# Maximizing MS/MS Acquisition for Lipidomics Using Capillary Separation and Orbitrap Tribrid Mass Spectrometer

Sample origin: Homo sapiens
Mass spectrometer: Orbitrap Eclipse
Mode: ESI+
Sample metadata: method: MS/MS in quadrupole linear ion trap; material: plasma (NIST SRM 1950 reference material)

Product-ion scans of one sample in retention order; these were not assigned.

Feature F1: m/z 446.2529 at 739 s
strong (>30%): 119.0500 135.1071
medium (5-30%): 99.0541 360.0001 415.2310
weak (<5%): 68.9781 128.9931 147.0380 91.0250 133.0570 358.8880 73.0291 280.9640 111.0221

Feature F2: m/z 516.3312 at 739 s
strong (>30%): 102.1180
medium (5-30%): 119.1060 120.1060 85.0510
weak (<5%): 135.0130 471.1460 416.2251 201.9921 239.0940 123.0990 86.0551 136.1060

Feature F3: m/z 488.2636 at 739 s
strong (>30%): 119.0540 74.0770
medium (5-30%): 120.1111 135.0851 136.0750 416.2520
weak (<5%): 281.0570 415.2841 133.0300 68.9670 147.0580 128.9851

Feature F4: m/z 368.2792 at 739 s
strong (>30%): 85.0331 368.2820
medium (5-30%): 101.0291 59.9740 123.0640 58.9600 144.1580
weak (<5%): 80.9991 95.0611 207.1440 109.0460 163.1850 133.0440 137.0060 147.0330 165.1010 97.0960 157.1251 56.9970 68.9810 107.0780

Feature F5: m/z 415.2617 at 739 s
strong (>30%): 135.0721 133.1360
medium (5-30%): 129.1140
weak (<5%): 147.0820 151.0430 107.9230

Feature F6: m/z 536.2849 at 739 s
strong (>30%): 299.0681 122.1121 415.0490
medium (5-30%): 281.0130 149.0161 167.0331 344.8000 359.0890 503.0981 239.0941 221.0520 104.0971 72.9991
weak (<5%): 223.0990 119.0110 91.0160 202.0470 285.1790 225.0190 184.0690 464.9301 341.0030

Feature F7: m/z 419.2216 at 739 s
strong (>30%): 120.0960 148.9971 119.0831 71.0401 121.1170 85.0180
medium (5-30%): 56.9960 122.0910
weak (<5%): 136.1111 401.2660 167.0670 123.1190 377.0370 142.1651 135.1451 359.1710 221.0740

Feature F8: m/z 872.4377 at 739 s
strong (>30%): 119.1460
medium (5-30%): 440.0691 133.1011 147.0400 457.1420 437.3410 80.9690 478.3910
weak (<5%): 717.2950 784.5000 662.4750 416.8720 527.1250 582.0990 701.2710 456.1860 668.0760 455.2610 500.1250 440.4391 671.4470 569.5530 643.4050 313.9390 556.4401 454.3071 835.6161 236.8271 134.9300 193.1370 120.8891 410.4320 306.2870 583.0700 99.1260 243.9340

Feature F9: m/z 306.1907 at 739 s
strong (>30%): 99.0430 72.9821
medium (5-30%): 288.1470 112.9490 81.1131 69.0170 109.1120 54.9661 82.9811 147.1441 162.1151 95.0890 85.0640 104.9731 291.1821 139.0281 163.8131 201.9500 262.8330 106.9311 250.0230 202.9640 133.1360 111.0790 215.1441 217.2341 249.0051 271.0720 87.9880 247.9290 260.1200 263.9250 216.1520 245.1411 112.1260 278.2700

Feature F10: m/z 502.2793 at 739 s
strong (>30%): 88.0950 90.0870 119.0580
medium (5-30%): 89.0841 120.0650 72.0320 135.0390
weak (<5%): 73.9690 299.1050 290.2510 174.0570 300.0491 123.1350 148.8510 417.1931

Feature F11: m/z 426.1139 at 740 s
strong (>30%): 203.0880
medium (5-30%): 139.0150 185.0741 71.0611
weak (<5%): 133.0600 97.0950 149.0960 157.1160 81.0360 202.1080

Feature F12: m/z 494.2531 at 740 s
strong (>30%): 79.9990 437.2440 119.0700
medium (5-30%): 81.0890 123.0990 120.0591 478.1790 251.0750 135.0950 324.1750 248.9320 279.2220 179.0360 409.1430 477.1420 201.9631 439.3551 181.0461 247.0311 435.3000 159.0750 459.3170 211.0680 441.2740 210.2340 355.1470
weak (<5%): 477.5100 193.0250 222.9670 164.9580 209.0081 341.1350 453.0180 449.0370 147.0800 72.9810

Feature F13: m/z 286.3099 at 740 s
strong (>30%): 201.1201
medium (5-30%): 135.0280 268.2430 56.9450 85.0230 112.0270
weak (<5%): 173.0280 143.1050 69.0620 86.0061 66.9070 83.0080 84.1100 171.0340 70.9970 153.0860 124.1201 55.0300 115.1000 150.9521

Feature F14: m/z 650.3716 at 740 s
strong (>30%): 236.1490
medium (5-30%): 104.0920 219.1920 184.0210 583.2860 96.9620 150.9630
weak (<5%): 99.0800 487.3990 542.4321 587.4861 642.7850 591.0131 437.2510 70.9020 112.9980 370.1691 133.0600 203.1430 179.0700 382.0930 530.2840 315.0331 130.0620 149.0830 324.3910 238.9390 594.4030 289.9750 477.9420 604.1720 173.0461 614.1500 520.2891 631.5900 175.0341

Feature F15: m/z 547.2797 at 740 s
strong (>30%): 133.0070 134.0110
medium (5-30%): 116.1181
weak (<5%): 123.0361 437.1200 132.0760 130.0730 488.3051 290.3281 495.3531 90.0210 125.0580 119.8590 512.2210 99.0230 470.1620 284.1091 165.1601

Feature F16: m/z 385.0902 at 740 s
strong (>30%): 331.1360
medium (5-30%): 174.9440 275.0780 227.0150 231.1070 83.0480
weak (<5%): 225.0410 101.1041 241.0810 119.1460 223.0831 330.6901 225.8690 166.9331 71.1010 120.0181 299.0360

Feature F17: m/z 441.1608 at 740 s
strong (>30%): 119.0461 120.1520
medium (5-30%): 335.1811 98.9901 102.1391 123.1570 184.1391 133.1341 334.6830
weak (<5%): 100.0931 84.1190 216.0911 284.9960 202.0970 58.9860 89.0470 353.1410 124.0710 81.0760 135.0910 126.9711 250.0570 284.2180 215.7691 217.0591

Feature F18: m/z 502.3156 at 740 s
strong (>30%): 88.0471
medium (5-30%): 89.0751 119.0741 120.0441
weak (<5%): 135.0891 416.1870 299.0090

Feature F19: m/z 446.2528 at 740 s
strong (>30%): 119.0800 120.0711 149.0211 133.0520
medium (5-30%): 135.0341 360.9531 136.0341 99.0191 73.0601 91.0450 70.9861 56.9491 68.9930 166.9160 416.1680 359.0291
weak (<5%): 359.9441 93.0831 343.0721 151.0460 123.0451 129.0530 100.0431 111.0590 344.8680 107.0550 390.9731 282.2850 147.0450 227.1340 75.0671 81.0040 168.9400 224.9860 429.4180 326.9571

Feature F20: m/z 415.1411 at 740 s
strong (>30%): 118.8920 135.0560 133.1750
medium (5-30%): 129.0820
weak (<5%): 92.0020 151.0770 147.0610

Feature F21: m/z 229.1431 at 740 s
strong (>30%): 100.0360
medium (5-30%): 69.0580 108.0380 114.0500 55.0330
weak (<5%): 83.0250 114.9620 88.0640 105.0631 151.0300 97.0830 201.0481 57.0360 159.0820 100.9060

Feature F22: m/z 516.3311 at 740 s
strong (>30%): 102.1010 103.1140
medium (5-30%): 104.0321 120.1360 86.0471 135.1740 472.1190 85.1200 88.0081 136.0730 184.0611
weak (<5%): 137.1810 417.0560 415.2710 416.2450 225.8400 62.0020 470.0461 87.0611 220.9751 238.9040 129.0200 222.1681 228.0370 121.0980 159.0120 123.0411 153.1850 296.0471 384.1851 208.9600

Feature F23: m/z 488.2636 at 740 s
strong (>30%): 74.0470 120.0130 135.0551 76.0480
medium (5-30%): 74.9950 136.0550 99.0310 133.0781 121.1490 102.0220 417.0650 57.9550 416.1180 118.8480 281.2061 147.0801 111.1231
weak (<5%): 107.1231 129.0410 415.0970 68.9300 390.0760 472.2230 97.0021 86.0161 395.1801 282.1550 349.2001 82.9650 102.9580 164.1940 98.0550 251.2280 137.0311 473.3911 321.2451

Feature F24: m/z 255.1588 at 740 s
strong (>30%): 199.1420 56.9950 195.1860 68.9900 109.1251 83.0460 95.0871 157.0060 97.0850 237.0340 54.8981 107.0690 111.0520 121.0540
medium (5-30%): 123.0880 71.0961 81.0471 135.0410 125.1350 149.0860 84.9980 209.1591 99.1310 141.9960 139.0301 227.0050 171.0110 177.0901 159.1330 152.9770 150.9950 213.0691 137.0930 181.1600 185.1271 114.1180

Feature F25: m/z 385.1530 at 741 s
strong (>30%): 331.1421
medium (5-30%): 175.0421 275.1300 227.1331 230.9521 82.9560
weak (<5%): 225.0141 101.0250 119.0410 120.0810 241.0610 57.0140 223.1010 70.9570 226.0510

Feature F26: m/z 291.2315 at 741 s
strong (>30%): 121.0191 197.0720
medium (5-30%): 104.9821 243.2890 56.9710 95.1250 213.0151 85.0570 123.0490 175.1691 81.0690 165.0890 273.0531 178.9940 58.9561 245.1400 89.1100 135.1320 71.0220 133.0320 217.0481 151.0180 181.1941 235.2490 99.1280 137.1171 97.0860 162.8940 169.1340 191.1680 187.0150 68.9870 149.1650 230.9321 263.1240 177.0440

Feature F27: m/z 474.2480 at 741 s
strong (>30%): 119.0520 60.0171
medium (5-30%): 120.0410 135.0450 61.0080 136.0271 133.0110 123.0820
weak (<5%): 416.1210 59.0450 440.1690 282.0811

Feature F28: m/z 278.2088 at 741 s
strong (>30%): 222.0170 133.9800 56.9870 236.0701 59.9251 221.0530
medium (5-30%): 133.0510 164.9580 166.0141 172.0581 80.9970 58.0440 109.0600 180.0680 176.1650 123.0520 218.1850 124.1380 235.2190 98.9940 137.1671 160.0830 67.0450 219.0950 171.0580 107.1410 250.1590 162.1940 127.9130 204.0820 81.9630 260.8240 105.0610 176.8741 263.0181 71.0151

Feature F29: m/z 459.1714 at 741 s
strong (>30%): 119.0810 120.0731
medium (5-30%): 135.0811 416.2541 136.0440
weak (<5%): 301.1570 149.0200 281.1900 282.0500 240.9940 224.8920 123.0441 167.0000 216.0490 133.0781 128.9850 238.8790 412.4410 226.9570 68.9960

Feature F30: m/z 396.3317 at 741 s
strong (>30%): 121.0610 302.1700 89.0070 122.0490 137.9640 318.0990
medium (5-30%): 101.0750 133.1111 239.0921 105.0340 85.0801 123.1231 379.1620 301.0751 70.9980 377.9380 151.0171 125.1540 176.8981 57.0280 135.0001 80.9311 95.0431 106.0020 384.9270 284.6891 136.8551 203.1021 87.0071 354.3300 173.0800 197.1281 192.9961 149.0090 313.0010 202.1510
